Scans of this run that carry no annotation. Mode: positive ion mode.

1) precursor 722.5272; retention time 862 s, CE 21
112.106: 0.024
156.107: 0.027
243.196: 0.028
495.268: 0.141
495.307: 0.032
551.329: 0.197
607.391: 0.334
663.453: 0.365
722.527: 1.000

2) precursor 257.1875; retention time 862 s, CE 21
52.893: 0.010
153.197: 0.009
175.090: 0.010
195.013: 0.023
196.006: 0.011
257.188: 1.000

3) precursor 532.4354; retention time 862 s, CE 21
90.107: 0.270
125.014: 0.241
142.123: 1.000
458.394: 0.271

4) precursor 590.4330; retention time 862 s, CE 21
102.128: 1.000
167.168: 0.147
286.791: 0.164
313.678: 0.146

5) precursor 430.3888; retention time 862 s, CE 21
60.079: 0.036
60.081: 0.127
64.977: 0.130
78.100: 0.040
92.106: 0.039
158.964: 1.000
346.324: 0.034
413.401: 0.039
430.387: 0.103

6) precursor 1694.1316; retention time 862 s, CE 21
187.608: 0.768
324.070: 1.000
678.403: 0.840
705.395: 0.864
736.315: 0.829
1014.427: 0.950
1103.184: 0.786

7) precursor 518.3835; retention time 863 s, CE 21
87.016: 0.276
121.917: 0.244
128.107: 1.000
133.896: 0.309
139.007: 0.216
390.751: 0.279

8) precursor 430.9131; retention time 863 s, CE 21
60.081: 0.092
64.977: 0.128
92.931: 0.028
98.984: 0.045
104.107: 0.028
158.964: 1.000
268.322: 0.027
310.133: 0.030
397.922: 0.040
430.915: 0.183

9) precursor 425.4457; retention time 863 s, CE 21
145.823: 0.839
158.963: 0.855
267.847: 0.808
343.671: 0.852
369.280: 1.000

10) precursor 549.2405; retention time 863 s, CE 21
72.065: 0.611
95.938: 0.672
201.806: 0.658
286.930: 0.736
406.256: 0.628
413.266: 1.000
530.785: 0.662
533.327: 0.695

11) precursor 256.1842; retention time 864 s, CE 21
125.107: 0.006
194.009: 0.049
256.184: 1.000

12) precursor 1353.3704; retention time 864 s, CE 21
190.086: 0.089
221.085: 0.308
225.043: 0.149
237.856: 0.085
299.062: 0.226
300.061: 0.103
355.070: 0.289
356.070: 0.193
359.028: 0.164
425.503: 0.091
429.089: 0.192
430.089: 0.114
1115.441: 0.101
1258.697: 0.093
1353.371: 1.000

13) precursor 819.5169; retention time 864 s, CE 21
114.913: 0.541
147.046: 0.588
156.175: 1.000
160.044: 0.570
190.005: 0.622
218.020: 0.529
228.753: 0.595
242.727: 0.562
376.319: 0.577

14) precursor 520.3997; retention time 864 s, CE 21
70.096: 0.727
102.127: 1.000
140.827: 0.739
146.118: 0.687
172.145: 0.685
403.710: 0.849
408.470: 0.715
419.720: 0.795

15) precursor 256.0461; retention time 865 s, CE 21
88.076: 0.078
125.107: 0.099
194.009: 0.646
256.046: 1.000

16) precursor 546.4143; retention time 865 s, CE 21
109.037: 0.333
156.138: 1.000
178.153: 0.320
202.089: 0.636
224.022: 0.344
416.494: 0.331
459.114: 0.335
495.762: 0.384

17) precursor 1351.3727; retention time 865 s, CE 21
149.045: 0.186
221.085: 0.309
225.043: 0.256
281.051: 0.240
299.062: 0.302
335.247: 0.181
341.018: 0.220
355.070: 0.540
413.491: 0.157
449.746: 0.165
761.604: 0.191
1351.375: 1.000

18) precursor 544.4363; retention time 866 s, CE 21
81.958: 0.386
102.128: 0.490
105.892: 0.395
154.159: 0.468
167.994: 0.599
227.083: 1.000
459.555: 0.412

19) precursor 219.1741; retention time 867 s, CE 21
176.015: 0.019
202.066: 0.023
219.174: 1.000

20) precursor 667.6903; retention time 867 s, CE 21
80.076: 0.082
102.128: 1.000
103.131: 0.140
110.886: 0.078
120.844: 0.074
152.936: 0.077
153.004: 0.104
202.156: 0.097
218.044: 0.083
288.244: 0.079
377.837: 0.089
379.934: 0.087
420.033: 0.083
566.570: 0.149
667.689: 0.208

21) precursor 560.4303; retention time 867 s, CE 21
115.902: 0.660
133.880: 0.604
158.964: 0.986
170.154: 1.000
283.849: 0.583
437.322: 0.619
477.942: 0.643
518.447: 0.906
523.151: 0.558

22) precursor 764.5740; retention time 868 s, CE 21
102.128: 1.000
764.574: 0.364

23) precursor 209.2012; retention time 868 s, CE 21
149.023: 0.038
209.201: 1.000

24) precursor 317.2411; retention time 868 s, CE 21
75.976: 0.103
89.106: 0.114
102.128: 1.000
187.044: 0.094
248.182: 0.089

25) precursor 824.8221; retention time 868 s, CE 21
163.931: 0.450
214.966: 0.378
399.370: 0.375
551.505: 1.000
824.822: 0.644

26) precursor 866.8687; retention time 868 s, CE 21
102.128: 1.000
244.909: 0.034
247.169: 0.041
412.972: 0.037
455.330: 0.039
514.280: 0.041
577.342: 0.039
842.326: 0.044

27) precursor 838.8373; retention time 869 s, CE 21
129.057: 0.277
158.964: 1.000
202.066: 0.418
430.914: 0.713
446.790: 0.277
565.518: 0.293
838.838: 0.460

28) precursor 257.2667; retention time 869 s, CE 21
78.890: 0.009
189.933: 0.009
195.013: 0.032
196.005: 0.020
257.267: 1.000

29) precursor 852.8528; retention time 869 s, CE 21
92.103: 0.548
139.084: 0.579
140.119: 0.587
160.799: 0.518
421.038: 0.598
579.534: 1.000
609.203: 0.589
636.803: 0.725
662.920: 0.661
683.503: 0.633
764.289: 0.726
827.321: 0.592

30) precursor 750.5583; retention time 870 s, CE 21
88.112: 1.000
750.558: 0.556

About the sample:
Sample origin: Homo sapiens; human cytomegalovirus
Acquired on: Thermo Orbitrap Exploris 240
Material: cultured primary fibroblast cells
Time: 72 hours post infection
Treatment: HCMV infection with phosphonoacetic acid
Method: positive mode, reversed phase C18
Dose: 100 ug/mL
Strain: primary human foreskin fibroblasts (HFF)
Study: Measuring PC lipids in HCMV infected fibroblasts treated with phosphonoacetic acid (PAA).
